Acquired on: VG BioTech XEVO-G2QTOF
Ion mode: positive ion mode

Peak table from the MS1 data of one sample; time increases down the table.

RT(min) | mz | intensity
6.15 | 640.231 | 2.2e2
6.15 | 317.209 | 1.6e2
6.15 | 169.124 | 1.5e2
6.15 | 314.136 | 1.8e2
6.15 | 158.003 | 1.5e2
6.15 | 269.227 | 1.4e2
6.15 | 149.930 | 1.3e2
6.16 | 400.359 | 5.7e2
6.16 | 609.163 | 4.2e2
6.16 | 515.231 | 2.4e2
6.16 | 128.950 | 1.5e2
6.16 | 625.267 | 4.7e2
6.16 | 609.183 | 2.0e2
6.16 | 674.222 | 1.5e2
6.16 | 560.299 | 1.3e2
6.16 | 130.049 | 1.2e2
6.17 | 626.257 | 4.9e2
6.17 | 449.105 | 3.6e2
6.17 | 459.308 | 2.7e2
6.17 | 453.261 | 2.7e2
6.17 | 553.190 | 2.1e2
6.17 | 193.086 | 1.3e2
6.18 | 1082.607 | 2.0e2
6.18 | 687.261 | 4.2e2
6.18 | 441.299 | 3.8e2
6.18 | 423.293 | 3.6e2
6.18 | 112.019 | 3.3e2
6.18 | 425.309 | 1.4e2
6.18 | 462.198 | 1.3e2
6.19 | 689.281 | 2.5e2
6.19 | 689.243 | 1.8e2
6.19 | 636.313 | 1.8e2
6.19 | 675.410 | 1.3e2
6.19 | 113.015 | 1.2e2
6.19 | 660.220 | 1.2e2
6.19 | 483.213 | 2.2e2
6.19 | 639.204 | 1.5e2
6.19 | 465.223 | 1.3e2
6.19 | 295.227 | 1.3e2
6.20 | 467.239 | 3.5e2
6.20 | 635.311 | 2.7e2
6.20 | 251.137 | 2.4e2
6.20 | 465.230 | 2.1e2
6.20 | 110.018 | 1.8e2
6.20 | 244.192 | 1.6e2
6.20 | 1083.038 | 1.3e2
6.20 | 481.180 | 1.6e2
6.20 | 636.329 | 1.2e2
6.21 | 481.188 | 5.4e2
6.21 | 467.253 | 3.1e2
6.21 | 497.241 | 1.4e2
6.21 | 135.117 | 1.2e2
6.21 | 405.278 | 1.2e2
6.21 | 111.524 | 1.1e2
6.21 | 616.295 | 3.9e2
6.21 | 650.302 | 3.4e2
6.21 | 207.063 | 1.4e2
6.21 | 171.149 | 1.1e2
6.24 | 541.202 | 4.7e2
6.24 | 690.218 | 3.1e2
6.24 | 691.224 | 2.8e2
6.24 | 559.225 | 1.6e2
6.24 | 133.099 | 1.5e2
6.24 | 523.197 | 1.2e2
6.24 | 541.218 | 5.5e2
6.24 | 512.196 | 1.5e2
6.24 | 407.108 | 1.4e2
6.25 | 385.096 | 2.4e2
6.25 | 713.197 | 1.9e2
6.26 | 153.127 | 2.0e2
6.26 | 184.983 | 1.7e2
6.26 | 782.108 | 1.1e2
6.26 | 385.089 | 4.1e2
6.26 | 406.601 | 3.4e2
6.26 | 717.266 | 2.8e2
6.26 | 497.216 | 2.6e2
6.26 | 377.106 | 2.3e2
6.26 | 407.600 | 2.3e2
6.26 | 609.164 | 1.8e2
6.26 | 692.221 | 1.1e2
6.27 | 646.263 | 3.1e2
6.27 | 387.087 | 2.6e2
6.27 | 164.037 | 1.6e2
6.27 | 693.263 | 1.4e2
6.28 | 511.192 | 1.9e2
6.28 | 158.003 | 1.4e2
6.29 | 595.172 | 1.6e2
6.29 | 657.264 | 1.3e2
6.29 | 594.243 | 1.9e2
6.29 | 537.209 | 1.9e2
6.30 | 130.965 | 2.3e2
6.30 | 481.220 | 1.5e2
6.30 | 624.191 | 1.5e2
6.30 | 186.983 | 1.1e2
6.30 | 648.223 | 1.0e2
6.31 | 688.266 | 2.6e2
6.31 | 251.142 | 2.5e2
6.31 | 453.270 | 1.4e2
6.31 | 616.301 | 2.6e2
6.31 | 423.286 | 2.3e2
6.31 | 139.987 | 1.7e2
6.31 | 639.189 | 1.1e2
6.32 | 634.316 | 3.8e2
6.32 | 355.104 | 1.7e2
6.32 | 618.309 | 1.3e2
6.32 | 295.226 | 3.0e2
6.32 | 149.931 | 1.7e2
6.32 | 565.221 | 1.2e2
6.33 | 565.147 | 3.6e2
6.33 | 197.155 | 1.2e2
6.33 | 656.265 | 1.2e2
6.33 | 610.171 | 1.1e2
6.34 | 441.296 | 2.1e2
6.34 | 423.276 | 1.8e2
6.34 | 573.250 | 1.4e2
6.34 | 655.274 | 1.3e2
6.34 | 565.161 | 2.4e2
6.34 | 570.245 | 1.4e2
6.34 | 413.307 | 1.2e2
6.35 | 393.342 | 1.7e2
6.35 | 572.250 | 5.2e2
6.35 | 626.288 | 1.1e2
6.39 | 652.257 | 2.2e2
6.39 | 90.505 | 2.2e2
6.39 | 546.223 | 2.0e2
6.39 | 184.986 | 2.0e2
6.39 | 188.956 | 1.8e2
6.39 | 249.245 | 1.8e2
6.39 | 133.100 | 1.8e2
6.39 | 169.977 | 1.7e2
6.39 | 112.518 | 1.6e2
6.39 | 102.034 | 1.6e2
6.39 | 142.121 | 1.6e2
6.39 | 110.020 | 4.4e2
6.39 | 545.298 | 2.3e2
6.39 | 609.169 | 1.8e2
6.39 | 648.211 | 1.6e2
6.39 | 708.231 | 1.6e2
6.39 | 537.189 | 4.2e2
6.39 | 479.208 | 1.8e2
6.39 | 653.276 | 1.2e2
6.40 | 546.237 | 1.8e2
6.40 | 538.185 | 1.5e2
6.40 | 127.036 | 1.2e2
6.40 | 499.231 | 4.0e2
6.40 | 186.955 | 2.7e2
6.40 | 130.964 | 1.6e2
6.41 | 481.229 | 4.0e2
6.41 | 530.206 | 3.3e2
6.41 | 648.222 | 1.7e2
6.41 | 398.346 | 1.2e2
6.41 | 544.294 | 4.8e2
6.41 | 135.118 | 1.7e2
6.41 | 251.138 | 1.7e2
6.41 | 128.952 | 1.6e2
6.41 | 184.989 | 1.3e2
6.41 | 111.520 | 1.2e2
6.42 | 654.265 | 4.4e2
6.42 | 171.139 | 3.1e2
6.42 | 690.309 | 2.3e2
6.42 | 711.252 | 2.1e2
6.42 | 89.508 | 1.3e2
6.42 | 539.205 | 1.3e2
6.42 | 209.156 | 1.1e2
6.42 | 483.206 | 2.5e2
6.42 | 130.050 | 1.6e2
6.42 | 704.230 | 1.4e2
6.42 | 623.215 | 1.4e2
6.42 | 632.222 | 1.3e2
6.43 | 673.274 | 3.2e2
6.43 | 470.208 | 2.8e2
6.43 | 717.335 | 2.4e2
6.43 | 125.061 | 2.1e2
6.43 | 690.339 | 1.4e2
6.43 | 277.218 | 1.2e2
6.43 | 595.247 | 3.9e2
6.43 | 595.268 | 3.4e2
6.43 | 515.228 | 2.7e2
6.43 | 470.189 | 1.6e2
6.43 | 596.243 | 1.3e2
6.44 | 307.169 | 3.9e2
6.44 | 297.630 | 3.5e2
6.44 | 676.248 | 2.5e2
6.44 | 298.135 | 2.5e2
6.44 | 677.225 | 1.9e2
6.44 | 609.159 | 1.7e2
6.44 | 186.980 | 1.2e2
6.44 | 147.931 | 1.1e2
6.45 | 462.192 | 2.2e2
6.45 | 471.204 | 1.2e2
6.45 | 184.985 | 1.2e2
6.46 | 164.038 | 1.7e2
6.47 | 535.236 | 5.4e2
6.47 | 443.318 | 2.1e2
6.47 | 623.193 | 1.9e2
6.47 | 139.110 | 1.3e2
6.48 | 691.375 | 3.1e2
6.48 | 562.322 | 1.8e2
6.48 | 443.310 | 1.3e2
6.48 | 589.208 | 3.6e2
6.48 | 111.519 | 1.8e2
6.48 | 184.980 | 1.5e2
6.48 | 147.117 | 1.2e2
6.49 | 554.254 | 2.8e2
6.49 | 313.128 | 1.4e2
6.49 | 555.178 | 1.3e2
6.50 | 618.313 | 4.1e2
6.50 | 529.182 | 2.3e2
6.50 | 536.242 | 2.3e2
6.50 | 535.251 | 2.1e2
6.50 | 90.506 | 1.8e2
6.50 | 710.372 | 1.4e2
6.50 | 692.380 | 1.4e2
6.50 | 355.111 | 1.2e2
6.50 | 295.221 | 1.1e2
6.50 | 163.039 | 3.5e2
6.50 | 130.969 | 2.4e2
6.50 | 111.521 | 2.3e2
6.50 | 672.284 | 1.7e2
6.50 | 135.115 | 1.8e2
6.50 | 589.228 | 1.7e2
6.50 | 611.218 | 1.2e2
6.51 | 590.218 | 2.4e2
6.51 | 90.511 | 1.8e2
6.51 | 555.188 | 1.8e2
6.51 | 127.039 | 1.6e2
6.51 | 142.126 | 1.6e2
6.51 | 148.061 | 1.4e2
6.51 | 624.209 | 1.4e2
6.51 | 167.144 | 1.3e2
6.51 | 154.991 | 1.2e2
6.51 | 924.440 | 1.2e2
6.52 | 139.988 | 1.4e2
6.52 | 184.986 | 2.6e2
6.52 | 623.183 | 2.5e2
6.52 | 609.161 | 1.6e2
6.52 | 655.289 | 1.2e2
6.52 | 169.974 | 1.1e2
6.52 | 618.337 | 1.1e2
6.52 | 541.231 | 1.1e2
6.52 | 525.275 | 4.5e2
6.52 | 158.002 | 2.1e2
6.52 | 656.266 | 1.8e2
6.52 | 89.506 | 1.2e2
6.53 | 277.217 | 4.5e2
6.53 | 142.122 | 2.3e2
6.53 | 190.958 | 1.8e2
6.53 | 128.948 | 1.7e2
6.53 | 248.237 | 1.1e2
6.55 | 655.260 | 2.8e2
6.55 | 623.200 | 2.6e2
6.55 | 223.171 | 1.5e2
6.56 | 620.323 | 4.5e2
6.56 | 293.211 | 2.0e2
6.56 | 153.127 | 3.0e2
6.56 | 110.020 | 2.9e2
6.56 | 139.985 | 1.9e2
6.56 | 113.016 | 1.9e2
6.56 | 147.932 | 1.4e2
6.57 | 483.202 | 1.6e2
6.57 | 199.170 | 1.2e2
6.57 | 149.131 | 1.1e2
6.57 | 149.929 | 1.4e2
6.58 | 163.041 | 2.3e2
6.58 | 525.175 | 1.6e2
6.58 | 213.146 | 1.3e2
6.58 | 112.518 | 1.1e2
6.58 | 185.156 | 1.6e2
6.58 | 171.995 | 1.2e2
6.59 | 139.988 | 1.7e2
6.59 | 497.209 | 1.4e2
6.59 | 277.215 | 1.3e2
6.60 | 355.105 | 2.1e2
6.60 | 287.600 | 1.9e2
6.60 | 169.979 | 1.6e2
6.60 | 305.075 | 1.5e2
6.60 | 195.998 | 1.1e2
6.61 | 475.179 | 4.8e2
6.61 | 326.087 | 3.1e2
6.61 | 130.047 | 1.9e2
6.61 | 450.213 | 1.5e2
6.61 | 148.059 | 1.4e2
6.62 | 529.242 | 4.8e2
6.62 | 534.209 | 2.1e2
6.64 | 568.223 | 4.6e2
6.64 | 316.102 | 4.2e2
6.64 | 544.220 | 3.1e2
6.64 | 304.573 | 2.6e2
6.64 | 334.085 | 2.3e2
6.64 | 557.260 | 1.8e2
6.64 | 303.585 | 1.5e2
6.64 | 465.192 | 1.4e2
6.65 | 556.250 | 4.6e2
6.65 | 565.145 | 3.7e2
6.65 | 551.164 | 2.4e2
6.65 | 171.991 | 1.1e2
6.66 | 163.042 | 2.3e2
6.66 | 535.245 | 2.1e2
6.66 | 147.931 | 1.2e2
6.69 | 192.136 | 3.0e2
6.69 | 90.504 | 2.3e2
6.69 | 251.142 | 2.2e2
6.69 | 648.218 | 2.0e2
6.69 | 139.110 | 1.6e2
6.69 | 652.292 | 1.5e2
6.70 | 169.975 | 1.3e2
6.71 | 192.139 | 2.7e2
6.71 | 153.126 | 1.7e2
6.71 | 295.231 | 2.2e2
6.71 | 651.283 | 2.0e2
6.71 | 102.035 | 1.2e2
6.73 | 167.142 | 1.2e2
6.73 | 449.114 | 3.2e2
6.73 | 293.214 | 1.9e2
6.73 | 585.282 | 1.1e2
6.74 | 163.038 | 3.4e2
6.74 | 559.242 | 1.1e2
6.75 | 540.223 | 5.7e2
6.75 | 494.181 | 1.7e2
6.75 | 503.203 | 2.9e2
6.75 | 527.210 | 2.3e2
6.75 | 523.209 | 1.8e2
6.75 | 186.956 | 1.6e2
6.75 | 606.237 | 1.3e2
6.75 | 540.212 | 2.7e2
6.75 | 559.253 | 2.4e2
6.76 | 449.100 | 2.8e2
6.76 | 559.268 | 1.9e2
6.76 | 578.182 | 1.4e2
6.76 | 529.203 | 1.1e2
6.76 | 579.183 | 5.3e2
6.76 | 199.170 | 1.5e2
6.76 | 153.123 | 1.1e2
6.77 | 540.232 | 5.3e2
6.77 | 90.506 | 2.7e2
6.77 | 340.100 | 2.3e2
6.77 | 557.254 | 2.0e2
6.77 | 523.226 | 1.6e2
6.77 | 547.198 | 1.4e2
6.77 | 509.188 | 5.3e2
6.77 | 157.998 | 1.6e2
6.77 | 504.214 | 1.4e2
6.78 | 542.234 | 3.8e2
6.78 | 580.182 | 1.7e2
6.78 | 493.202 | 1.2e2
6.78 | 209.152 | 1.2e2
6.78 | 149.933 | 1.2e2
6.78 | 510.180 | 3.6e2
6.78 | 586.279 | 3.4e2
6.78 | 251.137 | 3.1e2
6.78 | 324.083 | 1.5e2
6.79 | 184.987 | 2.5e2
6.79 | 148.059 | 1.5e2
6.79 | 112.519 | 1.5e2
6.79 | 449.108 | 3.0e2
6.79 | 510.187 | 3.0e2
6.79 | 142.123 | 2.4e2
6.79 | 249.184 | 1.4e2
6.79 | 648.219 | 1.2e2
6.79 | 441.301 | 1.8e2
6.79 | 153.131 | 1.5e2
6.79 | 186.952 | 1.3e2
6.79 | 147.075 | 1.2e2
6.80 | 528.192 | 3.1e2
6.80 | 130.967 | 2.5e2
6.80 | 511.188 | 2.0e2
6.80 | 156.990 | 1.6e2
6.80 | 585.284 | 1.1e2
6.80 | 558.252 | 3.6e2
6.81 | 493.176 | 2.1e2
6.81 | 130.048 | 1.3e2
6.81 | 139.992 | 1.1e2
6.81 | 293.208 | 2.2e2
6.82 | 169.978 | 1.9e2
6.82 | 102.033 | 1.4e2
6.82 | 139.987 | 1.8e2
6.82 | 558.266 | 1.2e2
6.83 | 186.984 | 1.2e2
6.83 | 510.177 | 1.2e2
6.83 | 91.501 | 1.3e2
6.83 | 163.040 | 4.1e2
6.83 | 184.983 | 3.7e2
6.83 | 519.196 | 2.1e2
6.83 | 637.213 | 1.5e2
6.83 | 188.955 | 1.3e2
6.83 | 199.168 | 1.2e2
6.83 | 393.238 | 1.1e2
6.83 | 149.133 | 1.1e2
6.83 | 185.155 | 1.1e2
6.84 | 565.195 | 2.8e2
6.84 | 147.077 | 1.3e2
6.84 | 527.196 | 3.6e2
6.84 | 519.206 | 2.9e2
6.84 | 142.122 | 1.8e2
6.84 | 157.999 | 1.5e2
6.84 | 295.223 | 1.4e2
6.84 | 565.212 | 2.8e2
6.84 | 355.104 | 1.7e2
6.84 | 131.534 | 1.1e2
6.87 | 130.968 | 2.0e2
